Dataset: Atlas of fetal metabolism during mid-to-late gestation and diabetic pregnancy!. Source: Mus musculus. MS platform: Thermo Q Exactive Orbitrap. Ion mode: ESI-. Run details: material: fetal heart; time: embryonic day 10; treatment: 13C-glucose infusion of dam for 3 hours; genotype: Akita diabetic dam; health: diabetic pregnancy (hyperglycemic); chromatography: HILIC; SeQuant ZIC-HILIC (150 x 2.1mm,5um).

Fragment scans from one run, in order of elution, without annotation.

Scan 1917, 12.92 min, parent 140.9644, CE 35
* 56.994 : 22
* 74.992 : 1000
* 78.958 : 21
* 96.968 : 20
* 113.020 : 19
* 122.906 : 98
* 125.844 : 21
* 126.108 : 19
* 140.964 : 40

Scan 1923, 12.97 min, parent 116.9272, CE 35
* 60.992 : 208
* 63.026 : 7
* 71.049 : 9
* 72.968 : 69
* 73.028 : 114
* 74.992 : 68
* 87.087 : 8
* 99.007 : 12
* 99.924 : 175
* 116.927 : 1000

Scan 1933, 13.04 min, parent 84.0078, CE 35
* 65.702 : 809
* 72.737 : 917
* 74.974 : 968
* 77.861 : 1000

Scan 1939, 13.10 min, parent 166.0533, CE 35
* 79.956 : 355
* 79.978 : 5
* 80.964 : 31
* 122.032 : 6
* 166.053 : 1000

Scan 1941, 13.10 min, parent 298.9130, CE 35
* 75.109 : 21
* 185.220 : 19
* 214.913 : 173
* 232.924 : 81
* 280.903 : 1000
* 283.983 : 20
* 289.717 : 24
* 298.913 : 202

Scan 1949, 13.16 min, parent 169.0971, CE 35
* 69.881 : 93
* 71.012 : 86
* 94.075 : 86
* 169.097 : 1000

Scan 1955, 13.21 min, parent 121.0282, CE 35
* 60.089 : 14
* 61.980 : 16
* 93.033 : 88
* 94.992 : 328
* 121.028 : 1000

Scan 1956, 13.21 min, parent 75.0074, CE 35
* 56.437 : 13
* 72.992 : 53
* 75.007 : 1000

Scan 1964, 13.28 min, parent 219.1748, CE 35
* 219.080 : 7
* 219.130 : 11
* 219.175 : 1000
* 219.209 : 14
* 219.259 : 11

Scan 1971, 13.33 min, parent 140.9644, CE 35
* 56.994 : 15
* 74.992 : 1000
* 90.893 : 16
* 117.040 : 16
* 122.906 : 63
* 140.964 : 21

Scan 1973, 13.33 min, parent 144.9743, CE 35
* 56.994 : 1000
* 60.992 : 121
* 77.052 : 50
* 83.049 : 132
* 99.080 : 55
* 100.984 : 125
* 101.059 : 177

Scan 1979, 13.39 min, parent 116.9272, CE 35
* 59.012 : 15
* 59.899 : 12
* 60.992 : 314
* 71.049 : 16
* 72.968 : 115
* 73.028 : 149
* 74.992 : 96
* 90.970 : 21
* 99.924 : 169
* 113.089 : 14
* 116.927 : 1000

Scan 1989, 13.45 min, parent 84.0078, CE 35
* 70.915 : 1000

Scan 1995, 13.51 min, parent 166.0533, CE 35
* 79.956 : 334
* 80.964 : 27
* 166.053 : 1000

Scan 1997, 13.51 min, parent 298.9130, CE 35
* 109.853 : 26
* 178.094 : 23
* 195.238 : 25
* 214.912 : 175
* 232.923 : 89
* 280.903 : 1000
* 298.913 : 183

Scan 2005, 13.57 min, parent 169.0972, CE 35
* 68.966 : 65
* 71.013 : 82
* 125.096 : 122
* 150.936 : 102
* 169.097 : 1000

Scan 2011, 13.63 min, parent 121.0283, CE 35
* 55.068 : 14
* 93.033 : 97
* 94.992 : 376
* 104.042 : 18
* 121.028 : 1000

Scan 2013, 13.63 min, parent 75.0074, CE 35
* 63.417 : 14
* 72.992 : 54
* 75.007 : 1000

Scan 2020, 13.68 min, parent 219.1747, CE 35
* 219.080 : 9
* 219.131 : 5
* 219.140 : 9
* 219.175 : 1000
* 219.260 : 11

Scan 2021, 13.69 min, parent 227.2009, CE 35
* 70.244 : 47
* 73.028 : 36
* 76.510 : 34
* 85.273 : 37
* 90.854 : 46
* 100.540 : 41
* 107.483 : 42
* 124.263 : 41
* 227.201 : 1000

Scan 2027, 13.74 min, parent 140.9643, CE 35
* 56.994 : 22
* 67.018 : 13
* 74.992 : 1000
* 122.906 : 42
* 140.965 : 22

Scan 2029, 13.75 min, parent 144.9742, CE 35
* 56.994 : 1000
* 60.992 : 96
* 78.942 : 46
* 83.049 : 81
* 87.013 : 54
* 99.080 : 66
* 100.984 : 221
* 101.059 : 138

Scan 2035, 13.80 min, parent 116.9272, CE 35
* 60.992 : 336
* 72.968 : 140
* 73.028 : 159
* 74.992 : 123
* 90.970 : 37
* 99.007 : 21
* 99.924 : 181
* 103.939 : 13
* 116.927 : 1000

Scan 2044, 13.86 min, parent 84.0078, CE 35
* 61.947 : 725
* 80.700 : 872
* 81.422 : 1000

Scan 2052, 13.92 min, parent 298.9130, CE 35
* 78.958 : 122
* 88.051 : 22
* 154.946 : 23
* 214.913 : 160
* 232.924 : 83
* 280.876 : 24
* 280.903 : 1000
* 298.913 : 143

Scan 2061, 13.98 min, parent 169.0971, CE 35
* 71.013 : 82
* 106.920 : 76
* 107.857 : 80
* 125.096 : 183
* 169.097 : 1000

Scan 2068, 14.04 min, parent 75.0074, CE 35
* 65.686 : 16
* 66.610 : 13
* 67.080 : 18
* 72.992 : 28
* 73.028 : 15
* 75.007 : 1000

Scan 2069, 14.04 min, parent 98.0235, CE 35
* 58.037 : 37
* 59.977 : 40
* 73.040 : 32
* 83.955 : 32
* 98.023 : 1000

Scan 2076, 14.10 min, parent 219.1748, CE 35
* 174.981 : 6
* 219.175 : 1000

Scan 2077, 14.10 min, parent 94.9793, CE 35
* 76.969 : 1000
* 94.979 : 884

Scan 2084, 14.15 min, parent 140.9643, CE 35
* 74.992 : 1000
* 76.099 : 11
* 117.040 : 18
* 122.906 : 33
* 140.964 : 41

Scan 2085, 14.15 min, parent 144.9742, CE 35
* 56.994 : 1000
* 60.889 : 40
* 60.992 : 112
* 82.082 : 47
* 83.049 : 74
* 100.984 : 199
* 101.060 : 125

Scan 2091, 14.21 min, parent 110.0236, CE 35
* 54.696 : 781
* 63.741 : 732
* 72.445 : 930
* 74.340 : 1000
* 77.994 : 934

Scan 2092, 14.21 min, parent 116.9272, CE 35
* 59.012 : 29
* 60.992 : 410
* 72.968 : 135
* 73.028 : 153
* 74.992 : 130
* 90.970 : 28
* 99.924 : 200
* 105.142 : 13
* 116.927 : 1000

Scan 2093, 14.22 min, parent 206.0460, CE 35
* 73.998 : 16
* 79.956 : 61
* 166.053 : 1000
* 166.075 : 29

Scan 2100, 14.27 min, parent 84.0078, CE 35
* 56.936 : 914
* 60.154 : 1000
* 74.908 : 866
* 75.138 : 839

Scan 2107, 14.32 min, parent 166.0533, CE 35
* 79.956 : 349
* 80.964 : 27
* 122.032 : 5
* 166.053 : 1000

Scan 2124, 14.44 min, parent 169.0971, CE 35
* 125.096 : 123
* 150.936 : 67
* 169.097 : 1000

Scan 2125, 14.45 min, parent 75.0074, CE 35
* 62.931 : 15
* 63.625 : 16
* 71.101 : 17
* 72.992 : 45
* 75.007 : 1000

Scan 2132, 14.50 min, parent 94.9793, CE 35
* 76.969 : 1000
* 94.979 : 858

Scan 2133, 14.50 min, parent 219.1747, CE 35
* 219.093 : 11
* 219.175 : 1000
* 219.219 : 11
* 219.269 : 8

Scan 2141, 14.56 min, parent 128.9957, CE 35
* 58.993 : 794
* 59.936 : 19
* 68.994 : 689
* 83.049 : 17
* 85.028 : 52
* 128.996 : 1000

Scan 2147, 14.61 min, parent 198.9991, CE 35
* 58.992 : 195
* 68.994 : 273
* 78.958 : 25
* 90.970 : 29
* 128.960 : 10
* 128.996 : 1000
* 129.035 : 13
* 130.991 : 22
* 132.982 : 11
* 146.986 : 159
* 154.959 : 62
* 156.942 : 21
* 172.975 : 12
* 180.942 : 36
* 180.956 : 23
* 181.133 : 20

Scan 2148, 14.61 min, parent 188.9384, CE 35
* 56.994 : 754
* 58.944 : 20
* 59.905 : 17
* 59.984 : 120
* 74.992 : 27
* 82.925 : 23
* 99.041 : 50
* 114.964 : 113
* 148.961 : 234
* 154.113 : 22
* 162.959 : 64
* 188.938 : 1000

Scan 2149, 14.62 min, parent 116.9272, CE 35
* 59.012 : 16
* 60.992 : 470
* 71.012 : 19
* 72.968 : 213
* 73.028 : 186
* 74.992 : 148
* 90.970 : 38
* 99.924 : 172
* 116.927 : 1000

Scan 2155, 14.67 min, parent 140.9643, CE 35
* 56.994 : 20
* 60.992 : 13
* 63.925 : 11
* 71.009 : 13
* 74.992 : 1000
* 117.039 : 23
* 122.906 : 36
* 140.964 : 38

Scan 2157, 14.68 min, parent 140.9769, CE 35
* 56.903 : 10
* 56.994 : 24
* 74.992 : 1000
* 117.039 : 20
* 122.905 : 23

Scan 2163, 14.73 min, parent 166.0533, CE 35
* 79.956 : 352
* 80.964 : 29
* 122.032 : 6
* 166.053 : 1000

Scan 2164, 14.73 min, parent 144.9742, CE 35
* 56.994 : 1000
* 60.992 : 117
* 61.972 : 29
* 83.049 : 65
* 99.041 : 44
* 100.984 : 168
* 101.059 : 91

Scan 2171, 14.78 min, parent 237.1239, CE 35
* 59.013 : 44
* 61.028 : 35
* 61.987 : 31
* 166.053 : 281
* 193.134 : 132
* 218.911 : 35
* 224.972 : 34
* 237.124 : 1000

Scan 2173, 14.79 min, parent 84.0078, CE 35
* 50.791 : 859
* 77.507 : 925
* 79.452 : 1000
